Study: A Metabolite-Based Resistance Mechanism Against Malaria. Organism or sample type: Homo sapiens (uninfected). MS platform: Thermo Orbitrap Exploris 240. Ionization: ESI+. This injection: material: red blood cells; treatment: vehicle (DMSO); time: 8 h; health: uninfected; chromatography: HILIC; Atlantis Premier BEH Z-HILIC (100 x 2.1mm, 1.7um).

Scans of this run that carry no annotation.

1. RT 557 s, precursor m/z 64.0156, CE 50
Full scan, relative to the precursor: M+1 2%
40.3982 ... 100 | 40.8818 ... 95 | 47.7384 ... 93 | 51.8936 ... 91 | 44.2644 ... 83 | 48.7629 ... 82 | 52.4846 ... 81 | 46.1663 ... 79 | 47.5559 ... 79 | 54.2878 ... 78.

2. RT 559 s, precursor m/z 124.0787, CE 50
59.0594 ... 100 | 77.0700 ... 83 | 124.0758 ... 81.

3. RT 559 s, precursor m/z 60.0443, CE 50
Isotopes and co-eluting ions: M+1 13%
60.0443 ... 100 | 43.0178 ... 36 | 42.0338 ... 2.

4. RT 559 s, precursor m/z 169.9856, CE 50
146.2132 ... 100 | 111.6443 ... 89 | 127.3649 ... 82 | 75.2517 ... 82 | 62.3730 ... 77 | 118.2882 ... 77 | 132.4795 ... 75.

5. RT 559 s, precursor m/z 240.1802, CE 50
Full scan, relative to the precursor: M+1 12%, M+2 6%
60.9008 ... 100 | 187.8515 ... 96 | 70.6398 ... 93 | 109.5663 ... 87.

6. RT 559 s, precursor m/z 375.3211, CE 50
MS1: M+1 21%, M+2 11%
77.9239 ... 100 | 355.1062 ... 95 | 105.0423 ... 95 | 97.6945 ... 91 | 239.6294 ... 90 | 67.6186 ... 88 | 208.6144 ... 85 | 299.5678 ... 81 | 57.2957 ... 72.

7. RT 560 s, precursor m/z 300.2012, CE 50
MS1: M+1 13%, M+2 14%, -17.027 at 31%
239.2850 ... 100 | 54.5041 ... 95 | 137.8853 ... 95 | 53.3370 ... 93 | 161.0792 ... 89 | 52.1449 ... 87.

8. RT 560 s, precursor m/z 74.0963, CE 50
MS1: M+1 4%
74.0964 ... 100 | 46.0650 ... 11.

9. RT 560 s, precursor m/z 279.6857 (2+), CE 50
279.6859 ... 100 | 206.1517 ... 62 | 84.0807 ... 30 | 120.0808 ... 29 | 183.1485 ... 22 | 306.2174 ... 20 | 70.0651 ... 15 | 67.0542 ... 10 | 60.0806 ... 8 | 195.1490 ... 6.

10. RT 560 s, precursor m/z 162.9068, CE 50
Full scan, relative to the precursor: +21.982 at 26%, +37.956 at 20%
94.7857 ... 100 | 137.7290 ... 92 | 71.2176 ... 87 | 87.5188 ... 86 | 48.6608 ... 78 | 115.4560 ... 75.

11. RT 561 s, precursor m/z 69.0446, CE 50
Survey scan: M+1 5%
69.0446 ... 100.

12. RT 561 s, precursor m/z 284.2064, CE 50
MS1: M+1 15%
123.9539 ... 100 | 91.5032 ... 89 | 139.4684 ... 89 | 254.1115 ... 86 | 182.7749 ... 84 | 100.5646 ... 83 | 224.0503 ... 82 | 125.3094 ... 80.

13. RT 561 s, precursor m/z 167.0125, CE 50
84.9596 ... 100 | 125.1082 ... 42.

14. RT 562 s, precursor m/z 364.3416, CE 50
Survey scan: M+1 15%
239.6703 ... 100 | 246.5325 ... 97 | 187.3431 ... 94 | 257.8225 ... 91 | 110.3992 ... 91 | 57.5999 ... 74.

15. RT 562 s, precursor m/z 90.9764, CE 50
73.0841 ... 100 | 67.7390 ... 91 | 87.0222 ... 78.

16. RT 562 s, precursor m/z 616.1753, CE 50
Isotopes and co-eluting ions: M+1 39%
557.1610 ... 100 | 616.1764 ... 94 | 498.1499 ... 86 | 497.1439 ... 64 | 75.0265 ... 18.

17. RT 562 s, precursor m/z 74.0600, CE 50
46.0650 ... 100.

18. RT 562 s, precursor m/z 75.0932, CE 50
46.0650 ... 100 | 47.0683 ... 90 | 56.9505 ... 25 | 42.1444 ... 25 | 42.3835 ... 25.

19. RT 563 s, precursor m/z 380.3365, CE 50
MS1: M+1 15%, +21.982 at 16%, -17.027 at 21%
139.6812 ... 100 | 262.5808 ... 98 | 77.1322 ... 92 | 154.2722 ... 91 | 50.4308 ... 80.

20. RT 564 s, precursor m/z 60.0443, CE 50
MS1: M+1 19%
60.0443 ... 100 | 43.0178 ... 38 | 42.0338 ... 3.

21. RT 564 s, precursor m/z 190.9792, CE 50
132.7203 ... 100 | 103.1114 ... 87.

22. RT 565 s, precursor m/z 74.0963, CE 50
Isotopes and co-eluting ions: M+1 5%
74.0964 ... 100 | 46.0650 ... 10.

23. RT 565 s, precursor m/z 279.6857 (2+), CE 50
279.6861 ... 100 | 206.1516 ... 50 | 84.0806 ... 25 | 120.0807 ... 24 | 183.1492 ... 22 | 306.2176 ... 14 | 70.0650 ... 13 | 60.0807 ... 6 | 240.1713 ... 6 | 195.1498 ... 5.

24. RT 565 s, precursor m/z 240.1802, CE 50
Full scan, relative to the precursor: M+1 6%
138.0036 ... 100 | 149.2353 ... 96.

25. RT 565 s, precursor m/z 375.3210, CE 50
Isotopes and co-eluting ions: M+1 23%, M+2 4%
55.7624 ... 100 | 94.2135 ... 96 | 148.5994 ... 91 | 206.4746 ... 88 | 107.7726 ... 87 | 69.8659 ... 87 | 145.5481 ... 84 | 64.5799 ... 81.

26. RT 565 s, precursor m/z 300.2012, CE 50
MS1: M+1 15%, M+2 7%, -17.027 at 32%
82.5362 ... 100 | 268.9063 ... 91 | 123.2594 ... 83 | 245.3011 ... 82 | 102.1218 ... 81 | 108.1580 ... 80 | 83.4940 ... 77.

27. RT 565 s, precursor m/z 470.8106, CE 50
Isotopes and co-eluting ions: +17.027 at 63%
55.1029 ... 100 | 227.2813 ... 90 | 222.2918 ... 86 | 56.6798 ... 86 | 195.1539 ... 84 | 76.6396 ... 76.

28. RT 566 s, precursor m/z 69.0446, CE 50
69.0446 ... 100 | 46.7096 ... 11 | 51.7102 ... 9.

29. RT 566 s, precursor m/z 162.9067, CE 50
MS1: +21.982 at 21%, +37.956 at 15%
52.3014 ... 100 | 67.4022 ... 94 | 69.8582 ... 93 | 84.9694 ... 91 | 116.4992 ... 89.

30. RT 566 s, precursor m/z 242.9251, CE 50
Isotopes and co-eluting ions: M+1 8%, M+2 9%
155.2892 ... 100 | 108.8718 ... 99 | 50.5811 ... 98 | 131.2021 ... 98 | 54.5946 ... 92 | 50.2313 ... 91 | 87.4115 ... 89 | 124.9400 ... 87.

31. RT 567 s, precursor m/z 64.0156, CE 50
47.9979 ... 100.

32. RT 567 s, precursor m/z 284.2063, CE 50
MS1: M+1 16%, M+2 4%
82.5868 ... 100 | 224.7998 ... 86 | 153.4547 ... 82.

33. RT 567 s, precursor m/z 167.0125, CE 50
84.9598 ... 100 | 161.8419 ... 28 | 71.1008 ... 27.

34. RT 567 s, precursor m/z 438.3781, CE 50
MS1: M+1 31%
104.8151 ... 100 | 64.6219 ... 91 | 386.9993 ... 90 | 189.3623 ... 82 | 98.4181 ... 80 | 74.8506 ... 78.

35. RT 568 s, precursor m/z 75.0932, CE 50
46.0650 ... 100 | 47.0683 ... 82 | 46.2603 ... 28 | 68.9444 ... 26 | 55.7675 ... 25.

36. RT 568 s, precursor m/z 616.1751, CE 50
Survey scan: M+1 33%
616.1753 ... 100 | 557.1586 ... 84 | 498.1524 ... 61 | 497.1442 ... 36 | 483.1255 ... 22 | 482.1132 ... 18.

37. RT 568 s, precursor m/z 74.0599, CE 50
46.0650 ... 100.

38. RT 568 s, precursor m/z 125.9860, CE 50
108.0443 ... 100 | 59.8395 ... 27 | 110.3248 ... 22 | 115.9845 ... 21 | 48.3268 ... 19.

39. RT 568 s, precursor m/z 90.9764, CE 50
57.0150 ... 100 | 69.5077 ... 80.

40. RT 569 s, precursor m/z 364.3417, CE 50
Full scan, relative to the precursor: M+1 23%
143.1896 ... 100 | 180.9634 ... 92 | 272.7928 ... 88 | 321.3338 ... 81.

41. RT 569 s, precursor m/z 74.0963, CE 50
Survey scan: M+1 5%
74.0964 ... 100 | 46.0651 ... 11.

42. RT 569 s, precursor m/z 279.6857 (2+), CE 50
279.6860 ... 100 | 206.1520 ... 57 | 120.0806 ... 29 | 84.0808 ... 28 | 183.1492 ... 28 | 70.0650 ... 22 | 306.2179 ... 21 | 138.0912 ... 8 | 60.0807 ... 7 | 67.0542 ... 6.

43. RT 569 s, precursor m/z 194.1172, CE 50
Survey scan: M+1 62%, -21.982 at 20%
135.0441 ... 100 | 194.1178 ... 48 | 58.0650 ... 31 | 107.0493 ... 23.

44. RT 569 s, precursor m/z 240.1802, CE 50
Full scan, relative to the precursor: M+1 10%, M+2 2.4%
180.5570 ... 100 | 237.0693 ... 85 | 214.8288 ... 80.

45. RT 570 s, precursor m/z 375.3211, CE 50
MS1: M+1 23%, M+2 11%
86.5880 ... 100 | 128.1896 ... 91 | 202.5815 ... 86 | 66.5677 ... 80.

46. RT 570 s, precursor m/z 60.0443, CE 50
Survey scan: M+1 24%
60.0443 ... 100 | 43.0178 ... 34 | 42.0338 ... 2.

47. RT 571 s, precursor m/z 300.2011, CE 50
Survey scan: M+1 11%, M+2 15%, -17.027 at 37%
96.9351 ... 100 | 268.7113 ... 100 | 133.0871 ... 99 | 124.8912 ... 87.

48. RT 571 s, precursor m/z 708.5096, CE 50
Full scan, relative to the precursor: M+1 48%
495.2701 ... 100 | 383.1394 ... 90 | 551.3251 ... 73 | 327.0764 ... 72 | 416.4505 ... 39 | 421.1194 ... 34.

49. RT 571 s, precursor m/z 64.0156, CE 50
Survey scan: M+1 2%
41.7575 ... 100.

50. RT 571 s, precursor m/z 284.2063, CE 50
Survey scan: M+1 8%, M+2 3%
239.1056 ... 100 | 94.7977 ... 61 | 117.8096 ... 59 | 213.6687 ... 56 | 137.4915 ... 55 | 127.8130 ... 54.

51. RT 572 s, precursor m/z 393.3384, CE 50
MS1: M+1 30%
322.2520 ... 100 | 276.3006 ... 24 | 142.3544 ... 22 | 136.5627 ... 21 | 95.2939 ... 20 | 137.2824 ... 19.

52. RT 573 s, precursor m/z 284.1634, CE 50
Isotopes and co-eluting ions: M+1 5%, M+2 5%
239.1062 ... 100 | 240.1091 ... 22 | 211.8307 ... 21 | 118.9130 ... 20.

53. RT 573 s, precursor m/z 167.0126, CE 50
84.9599 ... 100 | 139.1232 ... 31 | 108.0411 ... 30.

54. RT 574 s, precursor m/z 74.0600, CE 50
46.0651 ... 100.

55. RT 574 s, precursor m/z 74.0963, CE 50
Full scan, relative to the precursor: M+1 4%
74.0964 ... 100 | 46.0651 ... 11.

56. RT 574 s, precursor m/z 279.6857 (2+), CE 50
279.6862 ... 100 | 206.1518 ... 50 | 84.0807 ... 25 | 120.0806 ... 24 | 306.2172 ... 23 | 183.1489 ... 21 | 70.0650 ... 19 | 240.1703 ... 7 | 67.0541 ... 7 | 128.1072 ... 5.

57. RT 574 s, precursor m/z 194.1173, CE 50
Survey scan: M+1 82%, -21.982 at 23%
135.0439 ... 100 | 194.1178 ... 50 | 58.0652 ... 30 | 107.0494 ... 28 | 61.8848 ... 6.

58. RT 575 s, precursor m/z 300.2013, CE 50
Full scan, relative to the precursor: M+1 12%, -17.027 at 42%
296.9030 ... 100 | 103.5295 ... 86 | 105.8728 ... 82.

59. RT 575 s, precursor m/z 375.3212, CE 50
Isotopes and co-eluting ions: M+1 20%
78.1680 ... 100 | 247.3973 ... 96.

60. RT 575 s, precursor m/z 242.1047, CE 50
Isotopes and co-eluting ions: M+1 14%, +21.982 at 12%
242.1055 ... 100 | 132.1216 ... 18 | 88.0759 ... 8 | 131.1187 ... 8 | 71.0684 ... 8 | 155.0361 ... 7 | 112.8686 ... 7 | 199.0495 ... 6.

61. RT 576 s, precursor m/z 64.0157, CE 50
56.2731 ... 100 | 61.2952 ... 94.

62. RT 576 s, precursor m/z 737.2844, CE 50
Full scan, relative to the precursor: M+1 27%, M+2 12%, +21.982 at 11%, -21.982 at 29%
261.0878 ... 100 | 157.1335 ... 5.

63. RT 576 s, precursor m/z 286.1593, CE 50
241.1039 ... 100 | 145.5847 ... 36 | 51.2648 ... 34 | 64.1084 ... 34 | 54.3515 ... 34 | 93.4261 ... 31 | 192.8697 ... 30.

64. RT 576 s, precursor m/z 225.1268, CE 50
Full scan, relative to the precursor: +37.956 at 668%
225.1281 ... 100 | 58.0651 ... 92 | 56.8244 ... 56 | 168.0699 ... 53 | 76.7854 ... 50 | 165.7350 ... 50 | 61.3349 ... 49 | 168.7026 ... 47.

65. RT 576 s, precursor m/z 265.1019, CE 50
247.0917 ... 100 | 114.0723 ... 10 | 157.0296 ... 6 | 213.2609 ... 6.

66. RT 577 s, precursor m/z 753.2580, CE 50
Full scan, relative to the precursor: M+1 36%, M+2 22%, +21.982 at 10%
277.0609 ... 100 | 515.1507 ... 17 | 295.0637 ... 4.

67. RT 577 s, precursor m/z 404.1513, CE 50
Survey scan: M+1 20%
239.1058 ... 100 | 166.0531 ... 12 | 56.0495 ... 9 | 84.0233 ... 9.

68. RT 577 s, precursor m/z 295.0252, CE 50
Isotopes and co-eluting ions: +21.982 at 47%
295.0262 ... 100 | 234.9687 ... 13 | 79.8694 ... 8 | 93.9476 ... 7.

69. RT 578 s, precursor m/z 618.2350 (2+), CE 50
261.0887 ... 100 | 1178.9286 ... 39 | 611.0207 ... 38 | 143.5213 ... 38 | 1205.3270 ... 38 | 286.0386 ... 34 | 553.0579 ... 32 | 284.6218 ... 31.

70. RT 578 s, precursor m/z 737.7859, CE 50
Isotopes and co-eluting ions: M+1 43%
261.0878 ... 100 | 262.0907 ... 6 | 157.1334 ... 4.

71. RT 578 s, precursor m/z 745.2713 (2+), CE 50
261.0883 ... 100 | 277.0618 ... 64 | 472.4587 ... 20 | 386.4158 ... 17 | 211.8558 ... 16.

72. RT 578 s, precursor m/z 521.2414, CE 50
283.0699 ... 100 | 261.0860 ... 5 | 158.5937 ... 5 | 120.1380 ... 5 | 136.7487 ... 5 | 60.3759 ... 5 | 82.3707 ... 5 | 65.7089 ... 4 | 64.3242 ... 4.

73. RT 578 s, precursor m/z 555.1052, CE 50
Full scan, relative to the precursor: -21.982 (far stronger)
317.0069 ... 100 | 76.5840 ... 9 | 387.3089 ... 8 | 75.7937 ... 8 | 100.0135 ... 8.

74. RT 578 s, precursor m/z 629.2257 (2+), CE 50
977.1570 ... 100 | 325.1418 ... 86 | 379.4051 ... 79 | 817.1509 ... 79.

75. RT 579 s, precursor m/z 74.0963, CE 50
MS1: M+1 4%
74.0964 ... 100 | 46.0651 ... 11.

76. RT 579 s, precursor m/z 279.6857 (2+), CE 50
279.6860 ... 100 | 206.1522 ... 34 | 84.0808 ... 30 | 183.1493 ... 24 | 120.0808 ... 19 | 306.2176 ... 18 | 70.0652 ... 14 | 67.0542 ... 8 | 240.1702 ... 8 | 134.4406 ... 7.

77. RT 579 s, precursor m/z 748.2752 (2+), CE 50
261.0883 ... 100 | 283.0700 ... 75 | 228.4269 ... 20 | 579.3806 ... 17 | 460.1422 ... 16 | 421.2243 ... 15.

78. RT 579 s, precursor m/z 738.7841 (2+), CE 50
261.0877 ... 100 | 262.0907 ... 36 | 263.0838 ... 14 | 157.1332 ... 4.

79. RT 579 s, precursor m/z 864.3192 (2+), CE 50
261.0880 ... 100 | 277.0616 ... 61 | 499.1838 ... 13 | 1560.1333 ... 9 | 1351.2173 ... 8 | 664.8524 ... 8 | 317.3604 ... 8 | 186.0112 ... 8.

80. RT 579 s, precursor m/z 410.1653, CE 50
239.1062 ... 100 | 77.0277 ... 22 | 257.0056 ... 21 | 204.0912 ... 19.

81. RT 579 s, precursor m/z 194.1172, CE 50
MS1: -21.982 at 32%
135.0441 ... 100 | 194.1172 ... 83 | 107.0492 ... 39 | 58.0652 ... 32.

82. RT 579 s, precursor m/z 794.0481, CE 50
317.0082 ... 100 | 318.0111 ... 74 | 556.1087 ... 61 | 293.9200 ... 37 | 99.1167 ... 31.

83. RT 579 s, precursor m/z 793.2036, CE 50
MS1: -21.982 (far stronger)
317.0075 ... 100 | 555.1035 ... 15 | 87.7029 ... 7 | 708.9979 ... 6.

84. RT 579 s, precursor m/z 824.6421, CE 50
171.6524 ... 100 | 732.6566 ... 99 | 797.9681 ... 98 | 103.4034 ... 84.

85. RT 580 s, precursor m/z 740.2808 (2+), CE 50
261.0880 ... 100 | 262.0910 ... 60 | 263.0852 ... 49 | 264.0866 ... 20 | 261.0549 ... 7 | 157.1328 ... 6 | 261.1235 ... 5 | 583.5717 ... 5 | 1291.9954 ... 5.

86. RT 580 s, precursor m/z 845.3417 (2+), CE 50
239.1063 ... 100 | 261.0879 ... 93 | 228.4201 ... 25 | 1581.9021 ... 21 | 575.3456 ... 19 | 1665.3978 ... 19 | 333.6471 ... 17.

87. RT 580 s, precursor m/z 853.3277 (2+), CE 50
239.1059 ... 100 | 277.0602 ... 57 | 515.1522 ... 13 | 228.4294 ... 10 | 168.6856 ... 9 | 217.8775 ... 9 | 545.5646 ... 9 | 339.3136 ... 8 | 252.5750 ... 8.

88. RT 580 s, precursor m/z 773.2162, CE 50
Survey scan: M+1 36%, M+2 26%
297.0208 ... 100 | 298.0238 ... 69 | 536.1237 ... 37 | 296.0261 ... 34 | 295.0273 ... 18 | 535.1235 ... 13 | 496.7590 ... 7 | 296.8639 ... 7 | 205.1698 ... 7 | 91.9977 ... 7.

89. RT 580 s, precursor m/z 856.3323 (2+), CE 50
261.0876 ... 100 | 228.4330 ... 33 | 880.3885 ... 27 | 384.7424 ... 23 | 313.7469 ... 19.

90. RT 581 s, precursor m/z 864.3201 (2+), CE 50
261.0872 ... 100 | 277.0620 ... 44 | 279.0603 ... 13 | 170.7039 ... 10.

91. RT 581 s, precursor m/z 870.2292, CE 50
152.2110 ... 100 | 773.5845 ... 98 | 268.5590 ... 98 | 104.4812 ... 88.

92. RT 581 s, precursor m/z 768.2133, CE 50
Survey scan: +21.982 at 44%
292.0262 ... 100 | 530.1262 ... 54 | 262.0071 ... 39 | 293.0257 ... 29 | 448.1438 ... 15 | 707.5135 ... 14 | 391.1397 ... 14 | 135.8576 ... 13 | 378.4532 ... 13 | 488.6732 ... 13.

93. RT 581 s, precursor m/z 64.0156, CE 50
53.1941 ... 100 | 40.9130 ... 90 | 49.8206 ... 86 | 53.5090 ... 84.

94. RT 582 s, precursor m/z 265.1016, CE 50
247.0919 ... 100 | 114.0725 ... 15 | 63.0052 ... 5 | 167.1365 ... 4.

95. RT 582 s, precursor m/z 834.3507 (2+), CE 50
239.1059 ... 100 | 1629.1997 ... 14 | 467.2646 ... 11 | 244.9878 ... 10 | 191.1780 ... 10 | 159.8900 ... 9.

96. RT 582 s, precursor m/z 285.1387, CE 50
240.1086 ... 100 | 241.1022 ... 62 | 239.1064 ... 30 | 132.1215 ... 18 | 131.1186 ... 16.

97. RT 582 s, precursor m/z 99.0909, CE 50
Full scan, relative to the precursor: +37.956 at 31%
82.0657 ... 100 | 67.0219 ... 65 | 54.1188 ... 64 | 66.4439 ... 63.

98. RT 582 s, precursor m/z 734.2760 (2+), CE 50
239.1062 ... 100 | 277.0531 ... 71 | 515.1497 ... 66 | 516.1563 ... 13 | 318.0781 ... 12 | 240.1083 ... 10 | 186.0178 ... 8 | 1069.2681 ... 7 | 159.1968 ... 7 | 1128.6653 ... 6.

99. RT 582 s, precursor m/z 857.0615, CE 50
261.0881 ... 100 | 92.6251 ... 19 | 240.5816 ... 18 | 94.8846 ... 18 | 147.1202 ... 18.

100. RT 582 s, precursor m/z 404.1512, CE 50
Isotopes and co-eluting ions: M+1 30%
239.1058 ... 100 | 74.0237 ... 19 | 166.0547 ... 9 | 83.4187 ... 9 | 94.4429 ... 8 | 237.6143 ... 7 | 120.5480 ... 7 | 126.2921 ... 7 | 59.4609 ... 6.

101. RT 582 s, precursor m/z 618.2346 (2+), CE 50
261.0860 ... 100 | 228.4312 ... 96 | 366.1768 ... 72 | 156.4638 ... 66 | 159.3819 ... 61 | 190.6294 ... 59 | 210.8223 ... 56 | 221.6735 ... 54.

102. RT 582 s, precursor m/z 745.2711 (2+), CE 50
261.0870 ... 100 | 277.0633 ... 37 | 287.5425 ... 20 | 507.1702 ... 18 | 238.5127 ... 17.

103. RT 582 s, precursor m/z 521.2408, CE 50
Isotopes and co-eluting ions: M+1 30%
283.0692 ... 100 | 177.8194 ... 15 | 346.0381 ... 15 | 153.4594 ... 15 | 131.3976 ... 13 | 256.4136 ... 13.

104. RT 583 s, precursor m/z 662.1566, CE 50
409.9105 ... 100 | 174.3146 ... 95 | 89.8834 ... 90 | 221.5829 ... 87 | 181.3594 ... 84.

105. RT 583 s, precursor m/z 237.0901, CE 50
128.0948 ... 100 | 97.0763 ... 64 | 83.5277 ... 26 | 137.6354 ... 24 | 176.5324 ... 24 | 95.3418 ... 23 | 99.3528 ... 22.

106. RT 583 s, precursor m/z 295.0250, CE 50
295.0253 ... 100 | 234.9693 ... 10 | 264.9777 ... 6 | 126.1576 ... 5.

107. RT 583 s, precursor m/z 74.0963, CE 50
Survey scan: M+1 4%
74.0964 ... 100 | 46.0651 ... 12.

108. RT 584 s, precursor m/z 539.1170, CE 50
301.0189 ... 100 | 539.1183 ... 16 | 128.0948 ... 14 | 299.0060 ... 9 | 270.9738 ... 6 | 240.9615 ... 5 | 97.0760 ... 4 | 150.0210 ... 4 | 449.7995 ... 4.

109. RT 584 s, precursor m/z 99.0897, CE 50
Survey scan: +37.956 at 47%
53.2178 ... 100 | 76.3160 ... 80 | 91.0060 ... 76 | 85.2322 ... 73.

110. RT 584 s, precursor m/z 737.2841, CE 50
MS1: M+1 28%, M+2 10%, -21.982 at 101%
261.0878 ... 100 | 157.1336 ... 4.

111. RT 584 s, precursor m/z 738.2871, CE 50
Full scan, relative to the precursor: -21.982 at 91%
261.0878 ... 100 | 262.0907 ... 42 | 157.1332 ... 4.

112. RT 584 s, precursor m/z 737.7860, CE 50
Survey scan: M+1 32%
261.0879 ... 100 | 262.0905 ... 6 | 157.1334 ... 4.

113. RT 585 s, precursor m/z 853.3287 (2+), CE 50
239.1060 ... 100 | 277.0606 ... 56 | 240.1095 ... 21 | 279.0531 ... 14 | 168.3049 ... 14 | 471.7889 ... 13 | 150.5030 ... 13 | 407.8031 ... 12.

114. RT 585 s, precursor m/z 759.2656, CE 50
283.0696 ... 100 | 261.0887 ... 10.

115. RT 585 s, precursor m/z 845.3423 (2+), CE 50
239.1061 ... 100 | 261.0880 ... 75 | 395.8781 ... 28 | 277.5295 ... 23 | 227.4745 ... 20.

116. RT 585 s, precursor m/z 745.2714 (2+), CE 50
261.0883 ... 100 | 1117.6215 ... 36 | 348.1255 ... 35 | 1359.0413 ... 34 | 338.4934 ... 31 | 399.6175 ... 28.

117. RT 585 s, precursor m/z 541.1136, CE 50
303.0162 ... 100 | 541.1179 ... 22 | 128.0945 ... 21 | 488.9256 ... 10 | 406.2484 ... 8 | 106.0783 ... 8.

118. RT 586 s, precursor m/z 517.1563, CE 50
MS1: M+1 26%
372.6230 ... 100 | 94.9363 ... 94 | 143.9392 ... 91 | 222.3022 ... 89.
